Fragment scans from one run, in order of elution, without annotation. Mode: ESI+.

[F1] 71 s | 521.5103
1) moz: 301.122, height: 443
2) moz: 395.483, height: 601
3) moz: 416.996, height: 382
4) moz: 424.485, height: 504
5) moz: 435.996, height: 372
6) moz: 451.494, height: 438
7) moz: 451.992, height: 428
8) moz: 457.034, height: 408
9) moz: 459.723, height: 362
10) moz: 465.282, height: 392
11) moz: 480.485, height: 647
12) moz: 498.496, height: 556
13) moz: 500.508, height: 372
14) moz: 507.502, height: 999

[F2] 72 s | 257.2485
1) moz: 112.084, height: 603
2) moz: 122.032, height: 657
3) moz: 124.971, height: 630
4) moz: 134.942, height: 585
5) moz: 136.971, height: 594
6) moz: 142.980, height: 576
7) moz: 152.953, height: 594
8) moz: 167.902, height: 720
9) moz: 185.117, height: 621
10) moz: 195.902, height: 594
11) moz: 196.009, height: 585
12) moz: 204.936, height: 603
13) moz: 224.880, height: 639
14) moz: 236.945, height: 999

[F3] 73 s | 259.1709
1) moz: 97.992, height: 420
2) moz: 112.089, height: 382
3) moz: 124.973, height: 919
4) moz: 129.103, height: 999
5) moz: 133.981, height: 458
6) moz: 198.917, height: 340
7) moz: 200.927, height: 405
8) moz: 214.915, height: 405
9) moz: 221.977, height: 310
10) moz: 234.944, height: 303
11) moz: 236.950, height: 409
12) moz: 240.133, height: 409
13) moz: 252.944, height: 325
14) moz: 254.961, height: 348

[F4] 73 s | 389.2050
1) moz: 147.076, height: 446
2) moz: 149.024, height: 999
3) moz: 173.052, height: 386
4) moz: 187.072, height: 548
5) moz: 203.138, height: 539
6) moz: 215.142, height: 483
7) moz: 216.145, height: 395
8) moz: 292.928, height: 353
9) moz: 312.910, height: 488
10) moz: 314.162, height: 367
11) moz: 330.377, height: 358
12) moz: 331.069, height: 376
13) moz: 341.230, height: 358
14) moz: 354.887, height: 386

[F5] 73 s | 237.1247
1) moz: 97.992, height: 184
2) moz: 103.053, height: 278
3) moz: 120.081, height: 999
4) moz: 121.064, height: 451
5) moz: 121.084, height: 292
6) moz: 131.046, height: 300
7) moz: 134.941, height: 193
8) moz: 148.079, height: 325
9) moz: 164.923, height: 311
10) moz: 168.924, height: 193
11) moz: 182.930, height: 226
12) moz: 218.934, height: 250
13) moz: 231.054, height: 206
14) moz: 234.951, height: 328

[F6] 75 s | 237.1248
1) moz: 103.053, height: 600
2) moz: 104.056, height: 204
3) moz: 120.083, height: 999
4) moz: 121.082, height: 261
5) moz: 130.073, height: 218
6) moz: 134.941, height: 431
7) moz: 140.983, height: 204
8) moz: 147.953, height: 215
9) moz: 150.970, height: 281
10) moz: 152.955, height: 276
11) moz: 165.922, height: 210
12) moz: 200.928, height: 408
13) moz: 200.948, height: 230
14) moz: 216.943, height: 316

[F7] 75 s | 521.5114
1) moz: 277.154, height: 579
2) moz: 279.149, height: 928
3) moz: 341.400, height: 602
4) moz: 368.973, height: 539
5) moz: 411.302, height: 595
6) moz: 424.476, height: 658
7) moz: 433.487, height: 999
8) moz: 448.333, height: 555
9) moz: 451.488, height: 840
10) moz: 480.485, height: 587
11) moz: 489.499, height: 579
12) moz: 498.502, height: 896
13) moz: 498.569, height: 571
14) moz: 519.293, height: 626

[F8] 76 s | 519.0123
1) moz: 357.090, height: 675
2) moz: 393.897, height: 598
3) moz: 401.353, height: 615
4) moz: 424.489, height: 956
5) moz: 432.918, height: 572
6) moz: 442.976, height: 589
7) moz: 451.509, height: 606
8) moz: 456.179, height: 580
9) moz: 470.979, height: 589
10) moz: 479.478, height: 555
11) moz: 480.484, height: 768
12) moz: 507.494, height: 999
13) moz: 508.006, height: 811
14) moz: 516.303, height: 640

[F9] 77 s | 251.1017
1) moz: 98.000, height: 221
2) moz: 107.049, height: 194
3) moz: 121.062, height: 205
4) moz: 145.003, height: 186
5) moz: 172.971, height: 210
6) moz: 173.930, height: 213
7) moz: 185.925, height: 194
8) moz: 198.833, height: 218
9) moz: 198.925, height: 303
10) moz: 201.947, height: 207
11) moz: 212.919, height: 240
12) moz: 216.936, height: 366
13) moz: 230.925, height: 360
14) moz: 234.948, height: 999

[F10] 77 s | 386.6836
1) moz: 145.893, height: 450
2) moz: 176.106, height: 477
3) moz: 187.073, height: 973
4) moz: 215.139, height: 960
5) moz: 230.148, height: 581
6) moz: 256.132, height: 947
7) moz: 259.013, height: 548
8) moz: 273.160, height: 999
9) moz: 277.147, height: 464
10) moz: 290.891, height: 685
11) moz: 295.112, height: 646
12) moz: 298.871, height: 470
13) moz: 341.333, height: 522
14) moz: 368.847, height: 457

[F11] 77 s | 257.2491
1) moz: 115.969, height: 292
2) moz: 129.104, height: 999
3) moz: 130.111, height: 440
4) moz: 133.981, height: 296
5) moz: 180.955, height: 305
6) moz: 198.937, height: 279
7) moz: 199.117, height: 279
8) moz: 200.928, height: 377
9) moz: 203.071, height: 300
10) moz: 215.134, height: 305
11) moz: 221.930, height: 296
12) moz: 234.936, height: 411
13) moz: 236.947, height: 986
14) moz: 243.178, height: 364

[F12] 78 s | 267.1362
1) moz: 120.081, height: 999
2) moz: 129.100, height: 399
3) moz: 130.067, height: 282
4) moz: 134.944, height: 241
5) moz: 146.061, height: 170
6) moz: 166.088, height: 287
7) moz: 173.126, height: 258
8) moz: 180.949, height: 219
9) moz: 203.113, height: 224
10) moz: 219.918, height: 168
11) moz: 222.116, height: 168
12) moz: 222.951, height: 226
13) moz: 224.093, height: 185
14) moz: 246.935, height: 202

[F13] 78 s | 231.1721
1) moz: 97.068, height: 520
2) moz: 116.959, height: 503
3) moz: 128.986, height: 528
4) moz: 134.942, height: 553
5) moz: 139.099, height: 537
6) moz: 139.130, height: 537
7) moz: 152.949, height: 999
8) moz: 153.926, height: 570
9) moz: 159.987, height: 586
10) moz: 160.917, height: 702
11) moz: 174.963, height: 503
12) moz: 195.917, height: 636
13) moz: 199.927, height: 520
14) moz: 217.924, height: 512

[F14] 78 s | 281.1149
1) moz: 103.055, height: 396
2) moz: 116.040, height: 264
3) moz: 116.073, height: 305
4) moz: 120.081, height: 999
5) moz: 136.077, height: 305
6) moz: 175.088, height: 311
7) moz: 176.906, height: 257
8) moz: 182.062, height: 254
9) moz: 187.091, height: 264
10) moz: 213.938, height: 247
11) moz: 214.035, height: 247
12) moz: 230.933, height: 240
13) moz: 231.939, height: 257
14) moz: 269.915, height: 291

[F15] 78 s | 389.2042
1) moz: 102.052, height: 387
2) moz: 103.056, height: 404
3) moz: 149.025, height: 999
4) moz: 186.941, height: 393
5) moz: 203.028, height: 415
6) moz: 211.118, height: 393
7) moz: 229.129, height: 528
8) moz: 248.941, height: 404
9) moz: 254.075, height: 410
10) moz: 275.867, height: 393
11) moz: 294.901, height: 629
12) moz: 298.891, height: 387
13) moz: 309.173, height: 404
14) moz: 312.876, height: 466

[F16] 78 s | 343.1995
1) moz: 96.012, height: 620
2) moz: 129.103, height: 637
3) moz: 143.042, height: 577
4) moz: 154.040, height: 672
5) moz: 205.112, height: 568
6) moz: 208.079, height: 655
7) moz: 212.915, height: 792
8) moz: 215.002, height: 620
9) moz: 225.173, height: 999
10) moz: 242.196, height: 921
11) moz: 248.109, height: 594
12) moz: 248.843, height: 646
13) moz: 253.923, height: 740
14) moz: 261.070, height: 560

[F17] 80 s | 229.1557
1) moz: 95.088, height: 593
2) moz: 121.993, height: 694
3) moz: 130.062, height: 550
4) moz: 152.950, height: 610
5) moz: 157.980, height: 567
6) moz: 173.927, height: 610
7) moz: 178.928, height: 618
8) moz: 180.048, height: 999
9) moz: 182.939, height: 635
10) moz: 186.939, height: 610
11) moz: 191.941, height: 677
12) moz: 199.884, height: 576
13) moz: 200.952, height: 737
14) moz: 213.953, height: 584

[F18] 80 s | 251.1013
1) moz: 110.071, height: 288
2) moz: 120.081, height: 193
3) moz: 140.931, height: 187
4) moz: 152.953, height: 271
5) moz: 158.928, height: 437
6) moz: 163.959, height: 193
7) moz: 168.927, height: 204
8) moz: 191.882, height: 187
9) moz: 192.948, height: 201
10) moz: 196.902, height: 247
11) moz: 198.930, height: 844
12) moz: 200.948, height: 212
13) moz: 216.940, height: 999
14) moz: 234.949, height: 817

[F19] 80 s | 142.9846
1) moz: 88.952, height: 838
2) moz: 97.958, height: 322
3) moz: 97.988, height: 322
4) moz: 106.965, height: 999
5) moz: 115.055, height: 799
6) moz: 115.969, height: 348
7) moz: 116.056, height: 342
8) moz: 116.933, height: 670
9) moz: 117.060, height: 490
10) moz: 124.974, height: 870
11) moz: 128.049, height: 354
12) moz: 133.979, height: 651
13) moz: 134.041, height: 380
14) moz: 134.943, height: 412

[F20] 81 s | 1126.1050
1) moz: 188.071, height: 831
2) moz: 189.079, height: 89
3) moz: 203.054, height: 155
4) moz: 204.053, height: 72
5) moz: 205.099, height: 999
6) moz: 206.108, height: 131
7) moz: 207.098, height: 68
8) moz: 221.068, height: 71
9) moz: 223.114, height: 71
10) moz: 922.000, height: 118
11) moz: 922.995, height: 100
12) moz: 943.989, height: 204
13) moz: 947.019, height: 71
14) moz: 955.693, height: 72

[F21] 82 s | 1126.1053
1) moz: 146.058, height: 97
2) moz: 188.072, height: 286
3) moz: 189.074, height: 109
4) moz: 202.085, height: 61
5) moz: 203.053, height: 137
6) moz: 205.098, height: 999
7) moz: 206.098, height: 163
8) moz: 207.135, height: 117
9) moz: 597.280, height: 65
10) moz: 707.318, height: 67
11) moz: 922.014, height: 118
12) moz: 923.091, height: 62
13) moz: 943.982, height: 69
14) moz: 1076.248, height: 69

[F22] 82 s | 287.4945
1) moz: 129.102, height: 784
2) moz: 151.019, height: 563
3) moz: 182.178, height: 557
4) moz: 204.910, height: 530
5) moz: 205.991, height: 550
6) moz: 228.979, height: 563
7) moz: 239.936, height: 838
8) moz: 243.048, height: 999
9) moz: 244.938, height: 603
10) moz: 245.898, height: 597
11) moz: 246.935, height: 543
12) moz: 261.059, height: 784
13) moz: 262.926, height: 718
14) moz: 279.063, height: 670

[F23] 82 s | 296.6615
1) moz: 130.088, height: 900
2) moz: 138.093, height: 818
3) moz: 147.114, height: 696
4) moz: 173.127, height: 999
5) moz: 181.078, height: 605
6) moz: 186.925, height: 741
7) moz: 211.110, height: 651
8) moz: 219.095, height: 553
9) moz: 227.111, height: 818
10) moz: 228.052, height: 583
11) moz: 232.933, height: 719
12) moz: 237.924, height: 605
13) moz: 278.156, height: 810
14) moz: 278.907, height: 583

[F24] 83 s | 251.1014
1) moz: 129.106, height: 294
2) moz: 134.101, height: 321
3) moz: 154.963, height: 290
4) moz: 185.898, height: 285
5) moz: 192.918, height: 285
6) moz: 194.905, height: 446
7) moz: 198.929, height: 999
8) moz: 199.922, height: 343
9) moz: 214.964, height: 384
10) moz: 215.026, height: 285
11) moz: 216.941, height: 544
12) moz: 220.036, height: 321
13) moz: 234.946, height: 843
14) moz: 248.942, height: 299

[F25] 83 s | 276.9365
1) moz: 116.071, height: 504
2) moz: 134.943, height: 434
3) moz: 136.075, height: 760
4) moz: 159.096, height: 530
5) moz: 162.937, height: 391
6) moz: 180.949, height: 947
7) moz: 182.027, height: 334
8) moz: 204.940, height: 348
9) moz: 211.078, height: 308
10) moz: 212.918, height: 886
11) moz: 213.923, height: 999
12) moz: 230.932, height: 604
13) moz: 236.945, height: 356
14) moz: 259.125, height: 308

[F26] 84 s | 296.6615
1) moz: 111.119, height: 721
2) moz: 120.083, height: 759
3) moz: 129.101, height: 635
4) moz: 130.085, height: 993
5) moz: 136.077, height: 481
6) moz: 147.113, height: 876
7) moz: 167.098, height: 506
8) moz: 214.920, height: 796
9) moz: 229.114, height: 462
10) moz: 234.903, height: 462
11) moz: 239.067, height: 475
12) moz: 240.954, height: 469
13) moz: 269.919, height: 641
14) moz: 278.152, height: 999

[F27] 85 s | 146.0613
1) moz: 88.955, height: 265
2) moz: 91.058, height: 252
3) moz: 97.956, height: 270
4) moz: 103.056, height: 248
5) moz: 106.964, height: 530
6) moz: 109.000, height: 256
7) moz: 115.060, height: 239
8) moz: 115.969, height: 999
9) moz: 116.933, height: 491
10) moz: 118.066, height: 340
11) moz: 124.976, height: 265
12) moz: 133.980, height: 270
13) moz: 134.983, height: 279
14) moz: 138.949, height: 283

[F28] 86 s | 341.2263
1) moz: 110.071, height: 999
2) moz: 120.082, height: 410
3) moz: 157.108, height: 346
4) moz: 173.059, height: 341
5) moz: 185.137, height: 500
6) moz: 204.139, height: 329
7) moz: 240.177, height: 508
8) moz: 244.916, height: 376
9) moz: 251.913, height: 457
10) moz: 254.186, height: 367
11) moz: 276.173, height: 807
12) moz: 313.213, height: 546
13) moz: 332.693, height: 324
14) moz: 333.203, height: 512

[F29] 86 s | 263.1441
1) moz: 101.950, height: 549
2) moz: 118.066, height: 549
3) moz: 122.061, height: 991
4) moz: 135.979, height: 708
5) moz: 139.019, height: 566
6) moz: 149.057, height: 566
7) moz: 176.086, height: 774
8) moz: 188.072, height: 999
9) moz: 188.977, height: 549
10) moz: 200.928, height: 949
11) moz: 202.927, height: 549
12) moz: 222.936, height: 616
13) moz: 231.948, height: 583
14) moz: 235.063, height: 558

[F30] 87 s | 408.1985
1) moz: 118.068, height: 496
2) moz: 146.065, height: 789
3) moz: 162.056, height: 482
4) moz: 166.085, height: 496
5) moz: 188.072, height: 873
6) moz: 189.075, height: 810
7) moz: 205.097, height: 999
8) moz: 212.092, height: 559
9) moz: 254.104, height: 517
10) moz: 264.134, height: 468
11) moz: 319.376, height: 524
12) moz: 323.293, height: 482
13) moz: 325.092, height: 510
14) moz: 360.060, height: 468

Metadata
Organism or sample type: Homo sapiens
Acquired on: maXis
Preparation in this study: Sputum extracted sequentially with ethyl acetate then methanol, dried and redissolved in methanol. Bruker maXis qTOF, water/acetonitrile gradient with 0.1% formic acid, 840 s run, positive ion data-dependent MS/MS.
Material: sputum
Method: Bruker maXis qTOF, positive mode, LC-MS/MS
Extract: ethyl acetate then methanol
Clinical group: cystic fibrosis
Data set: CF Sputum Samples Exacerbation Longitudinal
